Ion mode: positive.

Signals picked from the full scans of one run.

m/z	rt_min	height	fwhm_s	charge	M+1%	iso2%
172.008	2.83	1.1e1	4	-	-	-
113.964	2.84	3.2e1	11	-	-	-
112.021	2.85	9.5e0	4	-	-	-
147.048	2.85	7.1e0	6	-	-	-
114.978	2.87	1.5e1	4	-	-	-
210.917	2.88	7.1e0	4	-	-	-
199.980	2.89	5.1e0	4	-	-	-
139.987	2.91	9.5e0	4	-	-	-
101.050	2.93	9.1e0	4	-	-	-
234.939	2.96	4.1e0	5	-	-	-
100.515	2.97	1.1e1	4	-	-	-
142.971	2.98	6.9e0	4	-	-	-
141.960	2.99	5.8e1	17	-	-	-
130.968	3.01	6.7e1	7	-	-	-
129.035	3.01	1.2e1	6	-	-	-
101.042	3.02	1.1e1	4	-	-	-
111.025	3.04	6.1e1	23	-	-	-
186.959	3.04	5.6e1	4	-	-	-
141.980	3.04	1.5e1	3	-	-	-
119.055	3.04	1.1e1	4	-	-	-
202.943	3.06	1.4e1	4	-	-	-
149.957	3.10	9.3e0	6	-	-	-
159.961	3.10	1.5e1	5	-	-	-
114.967	3.11	7.8e0	4	-	-	-
158.008	3.12	3.0e1	3	-	-	-
182.978	3.14	1.9e1	3	-	-	-
102.010	3.14	1.0e1	6	-	-	-
111.025	3.15	6.1e1	7	-	-	-
156.962	3.16	1.4e1	2	-	-	-
210.936	3.17	7.1e0	5	-	-	-
102.036	3.17	6.5e0	6	-	-	-
101.055	3.17	6.1e0	5	-	-	-
157.997	3.18	2.0e1	9	-	-	-
145.952	3.18	8.9e0	4	-	-	-
182.969	3.19	1.4e1	2	-	-	-
308.998	3.20	4.3e0	4	-	-	-
130.970	3.21	8.2e1	23	-	-	-
141.963	3.22	5.2e1	4	-	-	-
100.505	3.24	7.1e0	5	-	-	-
141.959	3.28	4.4e1	5	-	-	-
743.210	3.28	2.9e1	2	-	-	-
143.046	3.30	8.1e0	4	-	-	-
115.976	3.32	4.1e0	3	-	-	-
139.031	3.32	1.8e1	5	-	-	-
117.927	3.32	7.1e0	5	-	-	-
436.164	3.33	1.2e1	3	-	-	-
516.114	3.33	4.6e0	3	-	-	-
255.098	3.34	7.1e0	5	-	-	-
757.208	3.35	4.8e1	5	-	-	-
147.958	3.35	6.1e0	5	-	-	-
100.513	3.37	1.1e1	5	-	-	-
319.154	3.37	4.1e0	2	-	-	-
155.002	3.38	1.1e1	4	-	-	-
130.009	3.39	8.4e0	3	-	-	-
186.958	3.41	3.7e1	4	-	-	-
102.033	3.43	7.4e0	4	-	-	-
102.009	3.45	7.7e0	6	-	-	-
101.046	3.48	8.1e0	5	-	-	-
130.972	3.50	6.7e1	10	-	-	-
202.955	3.50	1.4e1	4	-	-	-
112.017	3.53	2.1e1	4	-	-	-
157.996	3.53	1.9e1	4	-	-	-
128.946	3.53	1.8e1	5	-	-	-
130.968	3.55	6.3e1	7	-	-	-
171.993	3.55	1.1e1	5	-	-	-
159.963	3.56	1.1e1	5	-	-	-
113.973	3.57	2.8e1	3	-	-	-
112.014	3.59	2.0e1	3	-	-	-
147.041	3.59	1.7e1	3	-	-	-
149.945	3.61	1.0e1	3	-	-	-
457.135	3.62	1.7e1	3	-	-	-
258.890	3.63	5.1e0	3	-	-	-
145.930	3.64	7.1e0	7	-	-	-
130.010	3.65	1.0e1	4	-	-	-
182.972	3.67	1.6e1	4	-	-	-
202.962	3.68	1.6e1	5	-	-	-
128.954	3.69	2.6e1	8	-	-	-
147.046	3.70	2.1e1	5	-	-	-
130.968	3.71	7.4e1	5	-	-	-
141.959	3.72	4.8e1	13	-	-	-
141.964	3.75	5.4e1	16	-	-	-
727.188	3.75	1.7e1	3	-	-	-
101.047	3.76	1.5e1	3	-	-	-
597.159	3.80	5.5e1	4	-	-	-
112.014	3.82	1.6e1	4	-	-	-
113.966	3.83	2.7e1	9	-	-	-
149.951	3.83	9.1e0	6	-	-	-
684.046	3.83	8.1e0	4	-	-	-
129.052	3.86	9.0e0	4	-	-	-
338.545	3.86	7.9e1	3	-	-	-
609.129	3.86	6.6e1	3	-	-	-
139.029	3.88	1.2e1	10	-	-	-
618.066	3.89	4.2e1	3	-	-	-
908.688	3.89	1.5e1	4	-	-	-
186.965	3.92	3.8e1	5	-	-	-
1191.345	3.92	1.1e1	4	-	-	-
333.045	3.93	7.2e1	3	-	-	-
627.168	3.93	6.1e1	2	-	-	-
635.138	3.93	5.9e1	3	-	-	-
644.135	3.93	3.8e1	4	-	-	-
100.509	3.95	8.0e0	6	-	-	-
112.017	3.98	1.7e1	5	-	-	-
341.122	3.98	1.1e1	3	-	-	-
147.064	4.00	7.9e0	5	-	-	-
156.965	4.02	1.4e1	7	-	-	-
130.974	4.03	6.5e1	5	-	-	-
113.968	4.05	2.1e1	3	-	-	-
112.015	4.10	1.6e1	6	-	-	-
130.969	4.12	6.1e1	8	-	-	-
141.959	4.13	3.0e1	5	-	-	-
157.997	4.14	1.9e1	3	-	-	-
110.015	4.16	2.0e1	5	-	-	-
330.554	4.18	7.3e1	4	-	-	-
337.066	4.19	3.0e1	5	-	-	-
130.972	4.20	7.1e1	2	-	-	-
111.023	4.21	7.3e1	51	-	-	-
139.023	4.21	1.3e1	7	-	-	-
158.008	4.22	3.3e1	6	-	-	-
613.162	4.22	1.5e1	2	-	-	-
113.962	4.23	2.5e1	6	-	-	-
655.257	4.23	2.3e1	3	-	-	-
141.964	4.25	3.8e1	4	-	-	-
128.956	4.25	2.6e1	6	-	-	-
156.969	4.26	1.3e1	4	-	-	-
112.028	4.27	1.5e1	3	-	-	-
433.108	4.28	6.2e1	3	-	-	-
1191.260	4.28	8.8e0	3	-	-	-
634.084	4.29	8.3e0	3	-	-	-
1836.181	4.30	3.6e1	3	-	-	-
593.130	4.30	1.7e1	5	-	-	-
113.958	4.30	1.5e1	5	-	-	-
112.018	4.33	2.7e1	3	-	-	-
110.018	4.34	1.6e1	2	-	-	-
130.970	4.35	7.1e1	9	-	-	-
114.971	4.36	7.2e0	3	-	-	-
337.075	4.39	3.7e1	2	-	-	-
147.047	4.39	1.9e1	4	-	-	-
540.210	4.40	2.0e1	6	-	-	-
841.141	4.41	6.7e1	3	-	-	-
819.202	4.43	8.1e1	3	-	-	-
680.103	4.43	6.3e1	3	-	-	-
129.047	4.43	8.1e0	7	-	-	-
130.970	4.47	7.3e1	3	-	-	-
186.955	4.47	5.7e1	4	-	-	-
110.020	4.47	3.2e1	6	-	-	-
579.153	4.47	4.1e1	4	1	54	-
128.964	4.47	2.1e1	8	-	-	-
112.019	4.48	2.8e1	5	-	-	-
158.003	4.49	3.0e1	4	-	-	-
156.971	4.49	1.4e1	4	-	-	-
771.210	4.51	7.2e1	4	-	-	-
102.030	4.52	1.1e1	6	-	-	-
117.941	4.52	4.1e0	6	-	-	-
100.515	4.52	1.3e1	6	-	-	-
130.003	4.52	8.1e0	6	-	-	-
716.152	4.53	2.1e1	3	-	-	-
172.002	4.54	1.7e1	4	-	-	-
186.956	4.55	4.6e1	5	-	-	-
130.974	4.56	7.9e1	5	-	-	-
609.193	4.57	5.3e1	3	-	-	-
756.334	4.62	6.3e1	7	-	-	-
113.969	4.62	3.4e1	12	-	-	-
171.995	4.62	2.5e1	5	-	-	-
145.928	4.62	1.1e1	5	-	-	-
143.956	4.62	6.4e0	4	-	-	-
323.129	4.65	7.3e1	3	-	-	-
544.170	4.66	4.6e1	3	-	-	-
101.048	4.68	7.8e0	5	-	-	-
141.965	4.68	5.6e1	4	-	-	-
129.040	4.69	9.1e0	5	-	-	-
159.968	4.74	1.5e1	4	-	-	-
112.020	4.75	2.6e1	5	-	-	-
110.020	4.78	2.5e1	6	-	-	-
111.022	4.82	8.2e1	19	-	-	-
113.968	4.82	2.7e1	4	-	-	-
186.964	4.83	5.7e1	4	-	-	-
145.964	4.83	1.2e1	4	-	-	-
147.046	4.84	8.4e1	5	-	-	-
165.058	4.84	5.2e1	3	-	-	-
805.221	4.85	6.8e1	4	-	-	-
182.967	4.85	2.0e1	5	-	-	-
1625.285	4.86	5.1e1	5	-	-	-
648.064	4.86	3.8e1	6	-	-	-
1542.399	4.87	6.1e1	4	-	-	-
809.578	4.88	1.4e1	4	-	-	-
156.979	4.90	1.6e1	4	-	-	-
596.176	4.90	2.6e1	8	-	-	-
413.598	4.90	2.1e1	5	-	-	-
111.023	4.91	7.2e1	6	-	-	-
625.177	4.92	2.7e1	5	-	-	-
347.088	4.92	2.5e1	3	-	-	-
159.968	4.93	2.0e1	3	-	-	-
112.016	4.96	3.4e1	4	-	-	-
129.049	4.96	9.1e0	6	-	-	-
517.098	4.97	1.0e1	3	-	-	-
617.139	4.97	9.1e0	5	-	-	-
577.151	4.99	7.9e1	3	-	-	-
111.522	4.99	1.1e1	4	-	-	-
595.173	5.01	7.1e1	3	-	-	-
141.962	5.01	4.8e1	7	-	-	-
